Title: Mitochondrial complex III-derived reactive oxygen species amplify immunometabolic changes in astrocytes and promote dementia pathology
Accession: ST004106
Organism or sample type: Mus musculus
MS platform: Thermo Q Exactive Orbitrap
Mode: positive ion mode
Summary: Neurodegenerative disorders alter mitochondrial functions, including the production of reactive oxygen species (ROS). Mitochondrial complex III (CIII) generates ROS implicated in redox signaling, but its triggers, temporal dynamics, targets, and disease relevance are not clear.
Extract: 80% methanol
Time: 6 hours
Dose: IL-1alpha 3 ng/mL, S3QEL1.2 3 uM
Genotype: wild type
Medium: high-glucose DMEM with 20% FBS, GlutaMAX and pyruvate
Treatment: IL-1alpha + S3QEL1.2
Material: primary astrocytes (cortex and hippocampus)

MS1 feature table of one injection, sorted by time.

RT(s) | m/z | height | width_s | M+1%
560 | 422.105 | 3.6e4 | 14 | -
560 | 384.149 | 3.2e4 | 24 | -
561 | 406.131 | 2.4e5 | 29 | 17
561 | 309.041 | 1.7e5 | 19 | -
561 | 385.081 | 1.6e5 | 14 | 19
561 | 194.048 | 1.1e5 | 15 | -
561 | 118.083 | 7.1e4 | 24 | -
561 | 417.114 | 5.5e4 | 9 | -
561 | 395.133 | 4.2e4 | 10 | -
561 | 461.076 | 3.7e4 | 14 | -
561 | 471.104 | 3.7e4 | 12 | -
561 | 331.023 | 3.3e4 | 13 | -
563 | 287.058 | 4.2e5 | 21 | 15
563 | 325.014 | 4.6e4 | 21 | -
564 | 387.134 | 2.7e5 | 13 | 23
564 | 303.032 | 7.6e4 | 24 | -
564 | 409.116 | 4.6e4 | 13 | -
565 | 127.050 | 2.1e5 | 12 | -
565 | 369.061 | 5.7e4 | 21 | -
565 | 485.111 | 4.0e4 | 17 | -
566 | 107.967 | 4.8e4 | 23 | -
566 | 195.122 | 3.3e4 | 34 | -
568 | 199.001 | 4.9e5 | 6 | -
568 | 218.113 | 2.6e5 | 28 | -
568 | 196.004 | 2.5e5 | 5 | -
568 | 204.123 | 2.4e5 | 5 | -
568 | 200.996 | 1.7e5 | 6 | -
568 | 184.073 | 1.6e5 | 5 | -
568 | 205.097 | 1.4e5 | 5 | -
568 | 457.111 | 1.1e5 | 15 | 21
568 | 220.118 | 7.5e4 | 24 | -
568 | 148.060 | 6.5e4 | 5 | -
568 | 263.028 | 5.4e4 | 12 | -
568 | 133.032 | 5.3e4 | 15 | -
568 | 189.087 | 5.2e4 | 20 | -
568 | 146.019 | 4.8e4 | 33 | -
568 | 175.001 | 3.2e4 | 8 | -
569 | 154.044 | 1.7e5 | 39 | -
569 | 128.953 | 1.1e5 | 29 | -
569 | 343.161 | 3.6e4 | 15 | -
569 | 150.112 | 3.4e4 | 28 | -
570 | 106.086 | 3.3e5 | 19 | -
570 | 247.004 | 1.2e5 | 34 | -
572 | 183.974 | 4.4e4 | 25 | -
572 | 243.108 | 3.7e4 | 15 | -
572 | 134.117 | 3.2e4 | 20 | -
573 | 276.144 | 1.6e5 | 11 | -
573 | 329.006 | 5.5e4 | 34 | -
573 | 164.930 | 4.1e4 | 18 | -
574 | 247.140 | 3.3e5 | 14 | 11
574 | 129.066 | 1.6e5 | 14 | -
574 | 225.120 | 4.0e4 | 10 | -
574 | 246.181 | 3.1e4 | 10 | -
575 | 285.043 | 2.8e5 | 13 | 15
575 | 240.095 | 1.7e5 | 21 | -
575 | 225.022 | 5.6e4 | 14 | -
575 | 183.043 | 5.2e4 | 8 | -
575 | 260.171 | 3.7e4 | 13 | -
575 | 207.073 | 3.5e4 | 20 | -
575 | 303.118 | 3.5e4 | 13 | -
575 | 204.009 | 3.3e4 | 8 | -
575 | 186.034 | 3.1e4 | 38 | -
577 | 233.063 | 3.8e5 | 14 | -
577 | 393.117 | 1.3e5 | 9 | -
577 | 616.176 | 3.5e4 | 13 | -
577 | 193.094 | 3.3e4 | 6 | -
577 | 153.050 | 3.2e4 | 37 | -
578 | 198.089 | 9.7e4 | 12 | -
578 | 174.087 | 5.7e4 | 15 | -
578 | 168.049 | 5.4e4 | 11 | -
578 | 174.033 | 5.3e4 | 34 | -
578 | 149.027 | 5.2e4 | 11 | -
579 | 175.119 | 4.3e5 | 16 | -
579 | 156.077 | 3.2e5 | 12 | -
579 | 250.051 | 2.3e5 | 16 | -
579 | 407.075 | 2.0e5 | 10 | 14
579 | 203.040 | 1.7e5 | 12 | -
579 | 323.082 | 1.3e5 | 14 | 21
579 | 342.043 | 1.3e5 | 11 | -
579 | 219.026 | 1.2e5 | 10 | -
579 | 307.062 | 1.2e5 | 11 | 21
579 | 116.107 | 9.7e4 | 26 | -
579 | 443.124 | 9.4e4 | 11 | 24
579 | 236.073 | 8.9e4 | 11 | -
579 | 216.066 | 8.8e4 | 15 | -
579 | 239.139 | 7.2e4 | 34 | -
579 | 322.999 | 6.6e4 | 10 | -
579 | 406.079 | 5.9e4 | 7 | -
579 | 209.052 | 5.3e4 | 10 | -
579 | 202.068 | 4.6e4 | 12 | -
579 | 172.116 | 3.9e4 | 24 | -
579 | 494.078 | 3.4e4 | 5 | -
579 | 279.047 | 3.3e4 | 12 | -
579 | 169.097 | 3.2e4 | 32 | -
580 | 307.026 | 4.2e5 | 10 | 7
580 | 390.105 | 3.9e5 | 11 | -
580 | 304.087 | 3.0e5 | 16 | 17
580 | 162.076 | 2.7e5 | 17 | -
580 | 273.107 | 1.9e5 | 17 | -
580 | 383.103 | 1.9e5 | 13 | 22
580 | 481.080 | 1.5e5 | 11 | 28
580 | 280.043 | 1.3e5 | 10 | -
580 | 301.016 | 1.2e5 | 15 | -
580 | 306.029 | 1.0e5 | 10 | -
580 | 342.059 | 7.4e4 | 7 | -
580 | 419.079 | 7.2e4 | 10 | -
580 | 171.076 | 6.7e4 | 15 | -
580 | 282.040 | 6.3e4 | 11 | -
580 | 237.196 | 5.4e4 | 38 | -
580 | 127.086 | 5.2e4 | 43 | -
580 | 185.092 | 5.1e4 | 56 | -
580 | 231.145 | 4.7e4 | 9 | -
580 | 495.075 | 4.1e4 | 7 | -
580 | 266.035 | 4.0e4 | 11 | -
580 | 388.057 | 3.9e4 | 10 | -
580 | 230.140 | 3.9e4 | 42 | -
580 | 164.092 | 3.4e4 | 11 | -
580 | 308.091 | 3.3e4 | 11 | -
580 | 348.070 | 3.2e4 | 11 | -
580 | 155.118 | 3.2e4 | 44 | -
582 | 103.086 | 2.3e5 | 44 | -
582 | 293.071 | 2.1e5 | 10 | 41
582 | 383.115 | 1.7e5 | 12 | -
582 | 233.082 | 1.3e5 | 7 | -
582 | 193.064 | 9.2e4 | 10 | -
582 | 223.553 | 7.2e4 | 7 | -
582 | 279.101 | 5.7e4 | 10 | -
582 | 142.086 | 5.1e4 | 33 | -
582 | 369.224 | 4.8e4 | 12 | -
582 | 365.105 | 3.8e4 | 7 | -
583 | 282.087 | 3.3e5 | 8 | 30
583 | 147.113 | 2.6e5 | 13 | -
583 | 331.591 | 2.0e5 | 7 | 65
583 | 190.107 | 1.9e5 | 32 | -
583 | 212.568 | 1.8e5 | 12 | 27
583 | 235.080 | 1.5e5 | 15 | -
583 | 241.559 | 1.5e5 | 8 | 38
583 | 231.582 | 1.0e5 | 7 | -
583 | 165.113 | 6.3e4 | 34 | -
583 | 222.565 | 6.1e4 | 5 | -
583 | 756.549 | 6.0e4 | 10 | -
583 | 786.599 | 6.0e4 | 33 | -
583 | 783.570 | 6.0e4 | 15 | 56
583 | 275.103 | 5.7e4 | 6 | -
583 | 354.128 | 5.5e4 | 8 | -
583 | 808.583 | 5.5e4 | 34 | -
583 | 199.180 | 5.4e4 | 13 | -
583 | 703.573 | 5.4e4 | 17 | -
583 | 210.079 | 5.1e4 | 7 | -
583 | 393.297 | 4.7e4 | 21 | -
583 | 214.091 | 4.7e4 | 30 | -
583 | 768.552 | 4.5e4 | 36 | -
583 | 157.080 | 3.5e4 | 9 | -
583 | 307.100 | 3.4e4 | 10 | -
584 | 276.191 | 4.7e5 | 10 | 12
584 | 230.121 | 3.0e5 | 17 | 13
584 | 335.094 | 2.5e5 | 8 | -
584 | 648.205 | 2.0e5 | 6 | -
584 | 262.072 | 1.6e5 | 8 | -
584 | 378.056 | 1.4e5 | 17 | -
584 | 496.119 | 1.4e5 | 8 | -
584 | 558.119 | 1.4e5 | 7 | -
584 | 338.050 | 1.3e5 | 7 | -
584 | 343.075 | 1.3e5 | 5 | -
584 | 386.145 | 1.3e5 | 12 | -
584 | 520.163 | 1.1e5 | 13 | -
584 | 732.552 | 9.5e4 | 11 | -
584 | 163.053 | 8.7e4 | 30 | -
584 | 308.121 | 7.9e4 | 5 | -
584 | 202.051 | 7.9e4 | 6 | -
584 | 224.059 | 7.5e4 | 7 | -
584 | 165.065 | 6.4e4 | 11 | -
584 | 163.563 | 5.0e4 | 10 | -
584 | 142.050 | 4.9e4 | 137 | -
584 | 731.605 | 4.9e4 | 19 | -
584 | 809.586 | 4.8e4 | 10 | -
584 | 145.049 | 3.4e4 | 28 | -
585 | 286.139 | 4.1e5 | 8 | -
585 | 124.999 | 4.0e5 | 5 | -
585 | 219.133 | 4.0e5 | 8 | -
585 | 181.570 | 3.3e5 | 7 | 14
585 | 213.098 | 3.3e5 | 10 | -
585 | 426.625 | 3.2e5 | 7 | 44
585 | 205.118 | 2.9e5 | 9 | -
585 | 133.073 | 2.8e5 | 5 | -
585 | 241.129 | 2.4e5 | 8 | -
585 | 251.088 | 2.1e5 | 8 | -
585 | 231.573 | 2.1e5 | 19 | 40
585 | 147.022 | 1.9e5 | 11 | -
585 | 573.159 | 1.8e5 | 6 | -
585 | 467.144 | 1.8e5 | 7 | -
585 | 374.638 | 1.7e5 | 11 | -
585 | 329.066 | 1.7e5 | 5 | -
585 | 427.624 | 1.7e5 | 7 | -
585 | 600.177 | 1.6e5 | 6 | -
585 | 300.592 | 1.5e5 | 6 | -
585 | 158.165 | 1.5e5 | 44 | -
585 | 332.145 | 1.3e5 | 12 | -
585 | 187.107 | 1.2e5 | 6 | -
585 | 392.192 | 1.2e5 | 8 | -
585 | 194.084 | 9.8e4 | 15 | -
585 | 177.069 | 7.8e4 | 8 | -
585 | 145.097 | 7.3e4 | 16 | -
585 | 94.032 | 6.6e4 | 10 | -
586 | 440.134 | 3.3e5 | 6 | -
586 | 408.630 | 2.9e5 | 6 | -
586 | 86.096 | 2.9e5 | 5 | -
586 | 70.022 | 2.3e5 | 17 | -
586 | 277.083 | 2.0e5 | 17 | -
586 | 264.118 | 1.8e5 | 7 | -
586 | 400.050 | 1.7e5 | 19 | -
586 | 140.068 | 1.4e5 | 8 | -
586 | 238.563 | 1.1e5 | 9 | -
586 | 830.260 | 1.1e5 | 11 | -
586 | 595.153 | 1.1e5 | 6 | -
586 | 575.156 | 8.9e4 | 7 | -
586 | 159.113 | 8.8e4 | 14 | -
586 | 358.457 | 8.3e4 | 14 | -
586 | 258.160 | 7.8e4 | 6 | -
587 | 98.071 | 2.3e5 | 11 | -
587 | 258.079 | 1.0e5 | 7 | -
587 | 777.433 | 9.2e4 | 13 | -
587 | 99.055 | 7.2e4 | 7 | -
589 | 341.103 | 1.5e5 | 11 | -
589 | 635.159 | 8.6e4 | 14 | -
590 | 98.983 | 1.2e5 | 7 | -
590 | 286.070 | 8.0e4 | 11 | -
591 | 530.190 | 3.2e5 | 7 | 73
591 | 714.725 | 3.2e5 | 8 | 48
591 | 362.083 | 2.4e5 | 14 | -
591 | 503.190 | 2.3e5 | 11 | -
591 | 658.740 | 2.3e5 | 7 | -
591 | 794.797 | 2.1e5 | 6 | -
591 | 657.152 | 1.7e5 | 11 | -
591 | 568.685 | 1.7e5 | 7 | 44
591 | 556.174 | 1.6e5 | 7 | -
591 | 409.630 | 1.4e5 | 11 | -
591 | 428.125 | 7.7e4 | 13 | -
591 | 597.670 | 7.3e4 | 9 | -
591 | 72.748 | 7.2e4 | 6 | -
591 | 590.166 | 5.3e4 | 12 | -
591 | 166.061 | 4.6e4 | 12 | -
592 | 336.087 | 4.4e5 | 15 | -
592 | 457.625 | 4.4e5 | 11 | 30
592 | 86.060 | 3.2e5 | 31 | -
592 | 98.983 | 2.1e5 | 8 | -
592 | 71.072 | 1.9e5 | 8 | -
592 | 378.068 | 1.2e5 | 12 | -
593 | 408.643 | 4.2e5 | 11 | 40
593 | 446.159 | 3.5e5 | 9 | -
593 | 284.106 | 3.1e5 | 7 | -
593 | 597.172 | 2.7e5 | 8 | -
593 | 772.314 | 2.5e5 | 5 | -
593 | 206.072 | 2.5e5 | 11 | -
593 | 545.181 | 2.3e5 | 8 | -
593 | 534.185 | 1.8e5 | 4 | -
593 | 725.242 | 1.5e5 | 11 | -
593 | 715.225 | 1.4e5 | 8 | 112
593 | 631.741 | 1.3e5 | 5 | -
593 | 683.727 | 1.2e5 | 8 | 129
593 | 474.165 | 8.0e4 | 9 | -
593 | 531.692 | 7.8e4 | 9 | -
593 | 71.071 | 7.6e4 | 11 | -
593 | 166.026 | 6.3e4 | 11 | -
593 | 469.197 | 6.3e4 | 14 | -
593 | 204.086 | 6.0e4 | 27 | -
593 | 762.592 | 5.6e4 | 25 | -
595 | 486.220 | 4.6e5 | 11 | -
595 | 249.155 | 4.5e5 | 6 | -
595 | 400.163 | 3.6e5 | 5 | -
595 | 646.281 | 3.2e5 | 6 | -
595 | 491.179 | 3.2e5 | 8 | -
595 | 620.222 | 2.3e5 | 13 | 78
595 | 405.634 | 1.9e5 | 12 | -
595 | 115.050 | 1.8e5 | 6 | -
595 | 210.100 | 1.7e5 | 5 | -
595 | 343.164 | 1.3e5 | 5 | -
595 | 190.130 | 1.2e5 | 13 | -
595 | 144.047 | 1.1e5 | 6 | -
595 | 100.563 | 1.1e5 | 7 | -
596 | 329.067 | 1.8e5 | 7 | -
596 | 351.158 | 1.8e5 | 12 | -
596 | 458.126 | 1.4e5 | 7 | -
596 | 258.152 | 1.3e5 | 15 | -
596 | 122.096 | 1.2e5 | 6 | -
596 | 502.663 | 5.1e4 | 7 | -
596 | 177.074 | 5.0e4 | 7 | -
597 | 191.102 | 2.2e5 | 16 | -
597 | 339.608 | 1.3e5 | 8 | -
597 | 98.983 | 1.2e5 | 6 | -
598 | 435.148 | 4.1e5 | 8 | -
598 | 344.133 | 3.8e5 | 13 | -
598 | 598.216 | 3.4e5 | 6 | 58
598 | 486.171 | 2.2e5 | 8 | -
598 | 290.104 | 1.6e5 | 6 | -
598 | 122.071 | 1.3e5 | 15 | -
598 | 340.109 | 1.2e5 | 5 | -
598 | 329.073 | 6.2e4 | 7 | -
599 | 111.055 | 1.4e5 | 9 | -
599 | 138.055 | 7.8e4 | 102 | -
600 | 399.136 | 4.5e5 | 8 | 25
600 | 132.085 | 3.3e5 | 19 | -
600 | 114.055 | 2.3e5 | 33 | -
600 | 170.032 | 2.1e5 | 8 | -
600 | 166.054 | 1.5e5 | 7 | -
600 | 201.071 | 1.4e5 | 9 | -
600 | 87.079 | 1.1e5 | 13 | -
600 | 768.551 | 8.7e4 | 20 | -
602 | 405.208 | 4.6e5 | 13 | -
602 | 469.665 | 2.6e5 | 7 | -
602 | 681.232 | 1.2e5 | 8 | -
602 | 207.078 | 6.1e4 | 5 | -
602 | 127.058 | 5.5e4 | 46 | -
603 | 270.586 | 3.3e5 | 6 | 52
603 | 330.122 | 2.5e5 | 8 | 36
603 | 120.058 | 2.0e5 | 8 | -
603 | 202.082 | 2.0e5 | 6 | -
603 | 217.067 | 1.4e5 | 8 | -
603 | 115.086 | 1.2e5 | 18 | -
603 | 166.097 | 1.1e5 | 9 | -
604 | 488.177 | 3.7e5 | 14 | 17
604 | 86.096 | 3.0e5 | 35 | -
604 | 252.077 | 2.6e5 | 11 | -
604 | 143.081 | 2.6e5 | 19 | -
604 | 511.235 | 2.1e5 | 7 | -
604 | 190.118 | 1.9e5 | 9 | -
604 | 93.044 | 1.7e5 | 9 | -
604 | 204.098 | 1.6e5 | 13 | -
604 | 359.069 | 1.4e5 | 12 | -
604 | 400.637 | 7.5e4 | 8 | -
604 | 287.145 | 5.8e4 | 7 | -
604 | 359.155 | 5.0e4 | 6 | -
604 | 81.017 | 3.3e4 | 15 | -
605 | 535.235 | 4.7e5 | 9 | 23
605 | 146.165 | 4.7e5 | 20 | -
605 | 247.166 | 4.0e5 | 61 | -
605 | 147.112 | 3.8e5 | 22 | -
605 | 194.032 | 3.7e5 | 15 | -
605 | 344.090 | 3.2e5 | 13 | -
605 | 214.067 | 3.0e5 | 12 | -
605 | 112.087 | 2.9e5 | 19 | -
605 | 111.068 | 2.9e5 | 11 | -
605 | 154.044 | 2.8e5 | 22 | -
605 | 194.117 | 2.5e5 | 18 | -
605 | 262.128 | 2.1e5 | 6 | -
605 | 311.146 | 1.9e5 | 6 | -
605 | 146.081 | 1.9e5 | 23 | -
605 | 424.129 | 1.7e5 | 14 | -
605 | 762.591 | 1.7e5 | 6 | -
605 | 158.165 | 1.4e5 | 18 | -
605 | 530.686 | 1.4e5 | 4 | 85
605 | 169.080 | 1.4e5 | 14 | -
605 | 308.114 | 1.3e5 | 11 | -
606 | 175.119 | 4.9e5 | 22 | -
606 | 111.055 | 3.9e5 | 20 | -
606 | 139.050 | 2.9e5 | 19 | -
606 | 367.065 | 2.7e5 | 14 | -
606 | 261.093 | 2.3e5 | 12 | -
606 | 420.074 | 2.2e5 | 15 | -
606 | 202.056 | 2.0e5 | 18 | -
606 | 803.279 | 1.3e5 | 9 | -
606 | 367.164 | 1.3e5 | 7 | -
606 | 218.150 | 1.1e5 | 11 | -
606 | 462.156 | 1.1e5 | 7 | -
606 | 420.119 | 5.9e4 | 12 | -
606 | 272.085 | 4.8e4 | 8 | -
606 | 100.535 | 3.6e4 | 8 | -
607 | 120.071 | 4.5e5 | 13 | -
607 | 272.017 | 2.6e5 | 18 | -
607 | 91.052 | 2.3e5 | 16 | -
607 | 156.127 | 1.9e5 | 8 | -
607 | 331.054 | 1.1e5 | 7 | -
607 | 243.082 | 9.7e4 | 9 | -
607 | 287.028 | 9.6e4 | 7 | -
607 | 591.155 | 4.6e4 | 9 | -
609 | 158.077 | 3.6e5 | 16 | -
609 | 759.323 | 1.5e5 | 9 | -
609 | 331.613 | 1.3e5 | 9 | -
609 | 134.071 | 9.4e4 | 7 | -
609 | 245.082 | 8.4e4 | 16 | -
610 | 138.066 | 4.4e5 | 18 | -
610 | 218.113 | 4.2e5 | 15 | -
610 | 125.071 | 3.7e5 | 28 | -
610 | 318.129 | 2.6e5 | 12 | -
610 | 199.056 | 2.6e5 | 18 | -
610 | 93.045 | 2.0e5 | 5 | -
610 | 142.948 | 1.8e5 | 16 | -
610 | 487.181 | 1.2e5 | 11 | -
610 | 95.040 | 5.3e4 | 8 | -
610 | 240.095 | 4.6e4 | 13 | -
611 | 734.568 | 4.6e5 | 20 | -
611 | 322.097 | 4.0e5 | 19 | -
611 | 366.115 | 3.3e5 | 15 | -
611 | 500.111 | 2.5e5 | 14 | -
611 | 502.161 | 2.1e5 | 16 | -
611 | 262.077 | 1.4e5 | 8 | -
611 | 166.054 | 1.4e5 | 11 | -
611 | 438.218 | 1.3e5 | 9 | -
611 | 155.010 | 9.5e4 | 21 | -
611 | 389.047 | 6.7e4 | 16 | -
